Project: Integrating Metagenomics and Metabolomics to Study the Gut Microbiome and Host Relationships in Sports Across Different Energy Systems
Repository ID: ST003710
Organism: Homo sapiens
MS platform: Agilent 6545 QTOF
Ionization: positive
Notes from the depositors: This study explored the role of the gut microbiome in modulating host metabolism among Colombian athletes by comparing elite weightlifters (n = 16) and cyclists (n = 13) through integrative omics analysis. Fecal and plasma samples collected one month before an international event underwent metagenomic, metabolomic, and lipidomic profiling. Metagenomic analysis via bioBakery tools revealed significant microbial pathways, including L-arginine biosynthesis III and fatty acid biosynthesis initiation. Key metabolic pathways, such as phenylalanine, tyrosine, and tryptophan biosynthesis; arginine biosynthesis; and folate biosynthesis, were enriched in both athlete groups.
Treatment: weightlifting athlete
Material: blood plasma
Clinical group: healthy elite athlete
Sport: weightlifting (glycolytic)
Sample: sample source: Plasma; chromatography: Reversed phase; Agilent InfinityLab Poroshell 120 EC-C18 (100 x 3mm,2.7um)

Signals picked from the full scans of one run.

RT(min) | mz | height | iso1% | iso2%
17.94 | 166.878 | 2.1e3 | - | -
17.94 | 1010.430 | 2.1e3 | - | -
17.94 | 748.615 | 2.0e3 | - | -
17.94 | 800.575 | 2.0e3 | - | -
17.94 | 117.091 | 1.9e3 | - | -
17.95 | 250.863 | 5.9e3 | - | -
17.95 | 118.967 | 4.8e3 | - | -
17.95 | 324.792 | 2.6e3 | - | -
17.95 | 1034.427 | 2.6e3 | - | -
17.95 | 1032.425 | 2.3e3 | - | -
17.95 | 526.330 | 2.2e3 | - | -
17.95 | 575.504 | 2.0e3 | - | -
17.95 | 615.500 | 1.9e3 | - | -
17.95 | 743.659 | 1.7e3 | - | -
17.97 | 888.518 | 4.8e3 | - | -
17.97 | 811.030 | 2.9e3 | - | -
17.97 | 100.967 | 2.6e3 | - | -
17.97 | 599.504 | 2.2e3 | - | -
17.97 | 813.041 | 2.2e3 | - | -
17.97 | 873.997 | 1.8e3 | 134 | -
17.97 | 802.047 | 1.8e3 | - | -
17.99 | 715.576 | 2.7e3 | - | -
17.99 | 361.167 | 2.2e3 | - | -
17.99 | 148.868 | 2.0e3 | - | -
17.99 | 192.858 | 2.0e3 | - | -
17.99 | 897.455 | 1.9e3 | - | -
17.99 | 1008.426 | 1.8e3 | - | -
17.99 | 101.958 | 1.6e3 | - | -
18.00 | 59.931 | 5.7e3 | - | -
18.00 | 800.035 | 3.2e3 | - | -
18.00 | 149.876 | 3.1e3 | - | -
18.00 | 504.345 | 2.3e3 | - | -
18.00 | 279.233 | 2.3e3 | - | -
18.00 | 841.491 | 1.8e3 | - | -
18.00 | 580.503 | 1.8e3 | - | -
18.00 | 896.530 | 1.8e3 | - | -
18.00 | 891.530 | 1.7e3 | - | -
18.02 | 99.967 | 3.4e3 | - | -
18.02 | 719.577 | 2.4e3 | - | -
18.02 | 117.959 | 2.4e3 | - | -
18.02 | 73.930 | 2.3e3 | - | -
18.02 | 494.712 | 2.0e3 | - | -
18.02 | 732.598 | 1.9e3 | - | -
18.02 | 867.511 | 1.8e3 | - | -
18.02 | 105.070 | 1.7e3 | - | -
18.02 | 877.481 | 1.5e3 | - | -
18.04 | 74.938 | 3.9e3 | - | -
18.04 | 115.964 | 3.7e3 | - | -
18.04 | 502.331 | 3.6e3 | - | -
18.04 | 337.168 | 3.0e3 | - | -
18.04 | 812.539 | 3.0e3 | - | -
18.04 | 899.497 | 2.3e3 | 60 | -
18.05 | 75.962 | 2.5e3 | - | -
18.05 | 868.512 | 2.4e3 | - | -
18.05 | 764.561 | 2.3e3 | - | -
18.05 | 923.494 | 2.2e3 | - | -
18.05 | 506.361 | 2.1e3 | - | -
18.05 | 114.956 | 1.8e3 | - | -
18.05 | 333.335 | 1.7e3 | - | -
18.05 | 920.480 | 1.3e3 | - | -
18.07 | 62.929 | 2.2e3 | - | -
18.07 | 629.379 | 1.8e3 | - | -
18.07 | 95.951 | 1.6e3 | - | -
18.07 | 852.557 | 1.4e3 | - | -
18.07 | 925.501 | 1.4e3 | - | -
18.07 | 75.970 | 1.4e3 | - | -
18.07 | 891.514 | 1.3e3 | - | -
18.07 | 898.467 | 1.3e3 | - | -
18.07 | 419.317 | 1.2e3 | - | -
18.09 | 93.955 | 3.6e3 | - | -
18.09 | 661.530 | 3.2e3 | 47 | -
18.09 | 107.049 | 2.9e3 | - | -
18.09 | 77.039 | 2.0e3 | - | -
18.09 | 891.497 | 1.8e3 | - | -
18.09 | 593.475 | 1.7e3 | - | -
18.09 | 901.503 | 1.6e3 | - | -
18.09 | 874.468 | 1.4e3 | - | -
18.10 | 864.494 | 4.1e3 | - | -
18.10 | 102.091 | 2.4e3 | - | -
18.10 | 406.331 | 1.9e3 | - | -
18.10 | 872.516 | 1.6e3 | - | -
18.10 | 551.469 | 1.3e3 | - | -
18.12 | 866.500 | 2.7e3 | - | -
18.12 | 859.501 | 2.3e3 | - | -
18.12 | 850.547 | 1.9e3 | 66 | -
18.12 | 869.513 | 1.6e3 | - | -
18.12 | 850.511 | 1.5e3 | - | -
18.12 | 111.116 | 1.5e3 | - | -
18.12 | 533.458 | 1.5e3 | - | -
18.12 | 82.938 | 1.3e3 | - | -
18.12 | 776.575 | 1.2e3 | - | -
18.14 | 75.954 | 2.5e3 | - | -
18.14 | 175.147 | 1.5e3 | - | -
18.14 | 827.548 | 1.5e3 | - | -
18.14 | 876.468 | 1.4e3 | - | -
18.15 | 80.940 | 3.6e3 | - | -
18.15 | 68.982 | 2.4e3 | - | -
18.15 | 67.999 | 2.3e3 | - | -
18.15 | 118.097 | 1.3e3 | - | -
18.15 | 726.543 | 1.2e3 | - | -
18.17 | 224.128 | 3.6e3 | - | -
18.17 | 865.496 | 2.8e3 | - | -
18.17 | 902.486 | 1.6e3 | - | -
18.17 | 123.117 | 1.3e3 | - | -
18.17 | 150.027 | 1.3e3 | - | -
18.18 | 571.430 | 6.8e3 | 63 | -
18.18 | 137.964 | 2.9e3 | - | -
18.18 | 595.495 | 2.4e3 | - | -
18.18 | 69.070 | 1.5e3 | - | -
18.18 | 161.133 | 1.4e3 | - | -
18.20 | 102.947 | 3.3e3 | - | -
18.20 | 96.938 | 2.9e3 | - | -
18.20 | 253.253 | 2.5e3 | - | -
18.20 | 617.476 | 2.0e3 | 54 | -
18.20 | 245.227 | 1.8e3 | - | -
18.20 | 868.524 | 1.6e3 | - | -
18.20 | 243.884 | 1.6e3 | - | -
18.20 | 852.475 | 1.6e3 | - | -
18.20 | 576.470 | 1.5e3 | - | -
18.20 | 107.085 | 1.4e3 | - | -
18.20 | 410.765 | 1.3e3 | - | -
18.20 | 628.547 | 1.3e3 | - | -
18.20 | 636.467 | 1.2e3 | - | -
18.22 | 284.295 | 2.2e3 | - | -
18.22 | 317.269 | 2.1e3 | - | -
18.22 | 559.473 | 2.1e3 | - | -
18.22 | 92.904 | 1.3e3 | - | -
18.22 | 578.487 | 1.3e3 | - | -
18.23 | 299.258 | 3.4e3 | - | -
18.23 | 101.948 | 2.5e3 | - | -
18.23 | 97.101 | 1.5e3 | - | -
18.23 | 133.930 | 1.5e3 | - | -
18.23 | 99.935 | 1.5e3 | - | -
18.23 | 91.931 | 1.3e3 | - | -
18.23 | 842.513 | 1.3e3 | - | -
18.23 | 264.240 | 1.2e3 | - | -
18.23 | 89.906 | 1.2e3 | - | -
18.23 | 901.502 | 1.2e3 | - | -
18.23 | 343.195 | 1.2e3 | - | -
18.25 | 575.467 | 2.5e3 | - | -
18.25 | 83.930 | 2.1e3 | - | -
18.25 | 71.086 | 1.6e3 | - | -
18.27 | 319.194 | 1.8e3 | - | -
18.27 | 746.570 | 1.4e3 | - | -
18.28 | 140.951 | 2.7e3 | - | -
18.28 | 156.890 | 2.7e3 | - | -
18.28 | 98.951 | 2.3e3 | - | -
18.28 | 76.943 | 1.9e3 | - | -
18.28 | 184.885 | 1.6e3 | - | -
18.28 | 132.102 | 1.5e3 | - | -
18.28 | 568.431 | 1.2e3 | - | -
18.32 | 866.523 | 1.3e3 | - | -
18.32 | 101.965 | 1.2e3 | - | -
18.33 | 549.417 | 1.6e3 | 71 | -
18.35 | 67.935 | 3.1e3 | - | -
18.35 | 59.050 | 1.4e3 | - | -
18.35 | 603.532 | 1.4e3 | - | -
18.35 | 165.054 | 1.2e3 | - | -
18.37 | 101.940 | 3.0e3 | - | -
18.37 | 907.436 | 1.9e3 | - | -
18.37 | 112.100 | 1.8e3 | - | -
18.37 | 571.928 | 1.7e3 | - | -
18.37 | 885.438 | 1.3e3 | - | -
18.38 | 243.006 | 1.8e3 | - | -
18.38 | 909.439 | 1.7e3 | - | -
18.40 | 135.044 | 3.7e3 | - | -
18.40 | 84.937 | 3.3e3 | - | -
18.40 | 99.925 | 3.2e3 | - | -
18.40 | 883.433 | 1.6e3 | - | -
18.40 | 202.872 | 1.3e3 | - | -
18.42 | 117.935 | 5.4e3 | - | -
18.42 | 346.010 | 2.6e3 | - | -
18.42 | 178.123 | 1.5e3 | - | -
18.43 | 396.966 | 1.2e3 | - | -
18.45 | 302.020 | 6.1e3 | - | -
18.45 | 157.006 | 1.2e3 | - | -
18.47 | 99.962 | 1.4e3 | - | -
18.47 | 400.936 | 1.3e3 | - | -
18.47 | 82.945 | 1.2e3 | - | -
18.50 | 122.054 | 1.6e3 | - | -
18.53 | 71.951 | 1.6e3 | - | -
18.53 | 86.945 | 1.5e3 | - | -
18.55 | 80.993 | 1.4e3 | - | -
18.60 | 73.938 | 1.9e3 | - | -
18.60 | 108.914 | 1.3e3 | - | -
18.63 | 189.865 | 1.2e3 | - | -
18.68 | 81.946 | 1.2e3 | - | -
18.78 | 410.787 | 1.2e3 | - | -
18.81 | 128.972 | 1.3e3 | - | -
18.86 | 195.874 | 2.0e3 | - | -
18.86 | 525.714 | 1.9e3 | - | -
18.86 | 79.006 | 1.3e3 | - | -
18.88 | 406.791 | 2.1e3 | - | -
18.88 | 307.799 | 1.5e3 | - | -
18.88 | 88.959 | 1.2e3 | - | -
18.89 | 454.787 | 3.0e3 | - | -
18.89 | 55.943 | 2.0e3 | - | -
18.89 | 451.714 | 1.2e3 | - | -
18.91 | 318.792 | 8.5e3 | - | -
18.93 | 62.929 | 1.4e3 | - | -
18.94 | 128.951 | 7.9e3 | - | -
18.94 | 131.974 | 1.8e3 | - | -
18.94 | 128.963 | 1.2e3 | - | -
18.96 | 408.787 | 8.5e3 | - | -
18.96 | 251.810 | 2.8e3 | - | -
18.96 | 424.831 | 2.3e3 | - | -
18.96 | 96.961 | 2.2e3 | - | -
18.96 | 316.796 | 2.0e3 | - | -
18.96 | 262.857 | 2.0e3 | - | -
18.96 | 435.719 | 1.5e3 | - | -
18.98 | 451.789 | 4.3e3 | - | -
18.98 | 480.716 | 2.1e3 | 39 | -
18.98 | 379.784 | 1.9e3 | - | -
18.98 | 597.644 | 1.3e3 | - | -
18.98 | 455.787 | 1.2e3 | - | -
18.99 | 363.789 | 8.4e3 | - | -
19.01 | 100.932 | 2.9e3 | - | -
19.01 | 83.940 | 1.6e3 | - | -
19.01 | 294.792 | 1.6e3 | - | -
19.01 | 512.820 | 1.6e3 | - | -
19.01 | 379.833 | 1.5e3 | - | -
19.03 | 168.925 | 1.3e3 | - | -
19.04 | 74.945 | 1.8e3 | - | -
19.04 | 75.973 | 1.7e3 | - | -
19.04 | 90.903 | 1.5e3 | - | -
19.06 | 112.956 | 2.9e3 | - | -
19.08 | 100.948 | 2.9e3 | - | -
19.08 | 409.789 | 1.8e3 | - | -
19.08 | 106.954 | 1.3e3 | - | -
19.09 | 176.876 | 1.3e3 | - | -
19.11 | 236.877 | 1.4e3 | - | -
19.11 | 68.943 | 1.2e3 | - | -
19.13 | 71.940 | 7.4e3 | - | -
19.13 | 118.943 | 4.5e3 | - | -
19.13 | 217.860 | 2.1e3 | - | -
19.13 | 471.794 | 1.8e3 | - | -
19.14 | 98.951 | 2.2e3 | - | -
19.14 | 114.969 | 1.4e3 | - | -
19.16 | 81.947 | 2.4e3 | - | -
19.16 | 365.791 | 1.5e3 | - | -
19.17 | 99.967 | 7.7e3 | - | -
19.17 | 105.945 | 2.9e3 | - | -
19.17 | 107.950 | 2.9e3 | - | -
19.17 | 364.791 | 1.6e3 | - | -
19.22 | 671.643 | 1.2e3 | - | -
19.22 | 87.936 | 1.2e3 | - | -
19.24 | 89.950 | 2.3e3 | - | -
19.27 | 90.974 | 2.5e3 | - | -
19.29 | 126.955 | 1.3e3 | - | -
19.31 | 180.887 | 2.3e3 | - | -
19.31 | 361.794 | 2.0e3 | - | -
19.31 | 82.939 | 2.0e3 | - | -
19.32 | 89.959 | 1.8e3 | - | -
19.32 | 160.862 | 1.6e3 | - | -
19.34 | 235.870 | 4.5e3 | - | -
19.34 | 69.934 | 2.9e3 | - | -
19.34 | 103.940 | 2.4e3 | - | -
19.34 | 79.006 | 1.3e3 | - | -
19.36 | 55.942 | 2.2e3 | - | -
19.36 | 88.982 | 1.2e3 | - | -
19.37 | 74.945 | 1.9e3 | - | -
19.37 | 496.713 | 1.2e3 | - | -
19.39 | 296.807 | 1.5e3 | - | -
19.41 | 162.877 | 4.3e3 | - | -
19.41 | 74.953 | 2.5e3 | - | -
19.41 | 334.835 | 2.2e3 | - | -
19.41 | 113.975 | 1.8e3 | - | -
19.41 | 87.936 | 1.5e3 | - | -
19.42 | 73.962 | 3.9e3 | - | -
19.42 | 105.954 | 2.9e3 | - | -
19.42 | 109.944 | 2.7e3 | - | -
19.42 | 105.963 | 1.6e3 | - | -
19.44 | 100.948 | 5.3e3 | - | -
19.44 | 79.942 | 2.7e3 | - | -
19.44 | 73.969 | 2.1e3 | - | -
19.44 | 244.867 | 2.0e3 | - | -
19.46 | 88.952 | 7.3e3 | - | -
19.46 | 179.880 | 7.2e3 | - | -
19.46 | 218.867 | 6.9e3 | 15 | -
19.46 | 115.943 | 4.1e3 | - | -
19.46 | 97.932 | 2.8e3 | - | -
19.46 | 101.949 | 2.2e3 | - | -
19.46 | 104.947 | 1.8e3 | - | -
19.46 | 114.965 | 1.7e3 | - | -
19.46 | 201.864 | 1.3e3 | - | -
19.46 | 507.725 | 1.2e3 | - | -
19.47 | 86.937 | 3.7e3 | - | -
19.47 | 144.867 | 2.4e3 | - | -
19.47 | 312.802 | 2.4e3 | - | -
19.47 | 480.766 | 2.4e3 | - | -
19.47 | 70.958 | 2.3e3 | - | -
19.47 | 284.808 | 1.7e3 | - | -
19.47 | 324.801 | 1.3e3 | - | -
19.49 | 90.966 | 5.7e3 | - | -
19.49 | 178.872 | 4.6e3 | - | -
19.49 | 143.859 | 2.2e3 | - | -
19.49 | 230.890 | 1.7e3 | - | -
19.50 | 161.870 | 6.0e3 | - | -
19.50 | 509.719 | 4.5e3 | 24 | 19
19.50 | 178.922 | 2.0e3 | - | -
19.50 | 207.875 | 1.3e3 | - | -
19.52 | 100.956 | 4.1e3 | - | -
19.52 | 91.955 | 4.0e3 | - | -
19.52 | 105.945 | 3.3e3 | - | -
19.52 | 196.883 | 2.8e3 | - | -
19.52 | 188.877 | 1.8e3 | - | -
19.52 | 113.984 | 1.6e3 | - | -
19.52 | 195.875 | 1.5e3 | - | -
19.52 | 85.929 | 1.4e3 | - | -
19.52 | 188.906 | 1.2e3 | - | -
19.52 | 320.793 | 1.2e3 | - | -
19.54 | 56.942 | 5.9e3 | 8 | -
19.54 | 71.949 | 4.5e3 | - | -
19.54 | 122.964 | 2.2e3 | - | -
19.54 | 177.885 | 1.6e3 | - | -
19.54 | 319.794 | 1.5e3 | - | -
19.54 | 191.874 | 1.4e3 | - | -
19.55 | 613.638 | 1.3e3 | - | -
19.57 | 208.883 | 4.6e3 | - | -
19.57 | 86.946 | 1.7e3 | - | -
19.57 | 202.872 | 1.7e3 | - | -
19.57 | 246.879 | 1.5e3 | - | -
19.57 | 278.846 | 1.2e3 | - | -
19.59 | 177.864 | 4.4e3 | - | -
19.59 | 88.942 | 4.1e3 | - | -
19.59 | 130.966 | 3.7e3 | - | -
19.59 | 206.916 | 3.4e3 | - | -
19.59 | 87.944 | 2.8e3 | - | -
19.59 | 197.890 | 2.3e3 | - | -
19.59 | 74.936 | 1.9e3 | - | -
19.59 | 141.958 | 1.5e3 | - | -
19.59 | 117.958 | 1.2e3 | - | -
19.60 | 111.968 | 2.0e3 | - | -
19.60 | 83.930 | 1.4e3 | - | -
19.60 | 318.813 | 1.3e3 | - | -
19.62 | 170.866 | 1.7e3 | - | -
19.64 | 53.940 | 1.9e3 | - | -
19.64 | 140.951 | 1.7e3 | - | -
19.64 | 156.974 | 1.3e3 | - | -
19.65 | 247.864 | 1.2e3 | - | -
19.67 | 189.864 | 1.2e3 | - | -
19.69 | 88.969 | 1.2e3 | - | -
19.69 | 118.954 | 1.2e3 | - | -
19.74 | 90.957 | 5.2e3 | - | -
19.75 | 75.936 | 1.5e3 | - | -
19.80 | 101.941 | 2.1e3 | - | -
19.85 | 86.946 | 1.2e3 | - | -
19.95 | 154.920 | 1.3e3 | - | -
19.97 | 99.958 | 4.2e3 | - | -
19.97 | 121.063 | 1.6e3 | - | -
19.97 | 102.013 | 1.5e3 | - | -
19.98 | 122.054 | 1.5e3 | - | -
20.10 | 222.113 | 1.2e3 | - | -
20.12 | 170.914 | 1.5e3 | - | -
20.13 | 167.917 | 1.4e3 | - | -
20.16 | 93.984 | 2.3e3 | - | -
20.21 | 124.956 | 1.3e3 | - | -
20.38 | 98.951 | 1.2e3 | - | -
20.49 | 222.112 | 1.5e3 | - | -
20.54 | 58.998 | 1.5e3 | - | -
20.66 | 90.958 | 2.1e3 | - | -
20.66 | 67.998 | 1.6e3 | - | -
20.69 | 381.299 | 1.4e3 | - | -
20.76 | 93.955 | 1.4e3 | - | -
20.81 | 119.090 | 1.3e3 | - | -
20.81 | 112.955 | 1.3e3 | - | -
20.96 | 71.948 | 1.9e3 | - | -
20.96 | 89.950 | 1.2e3 | - | -
21.01 | 105.946 | 1.2e3 | - | -
21.12 | 77.038 | 1.2e3 | - | -
21.22 | 72.984 | 1.3e3 | - | -
21.24 | 57.935 | 1.2e3 | - | -
21.34 | 107.049 | 1.8e3 | - | -
21.34 | 222.113 | 1.3e3 | - | -
21.37 | 67.998 | 1.7e3 | - | -
21.37 | 98.951 | 1.5e3 | - | -
21.45 | 68.982 | 1.3e3 | - | -
21.47 | 102.013 | 1.5e3 | - | -
21.72 | 100.932 | 1.4e3 | - | -
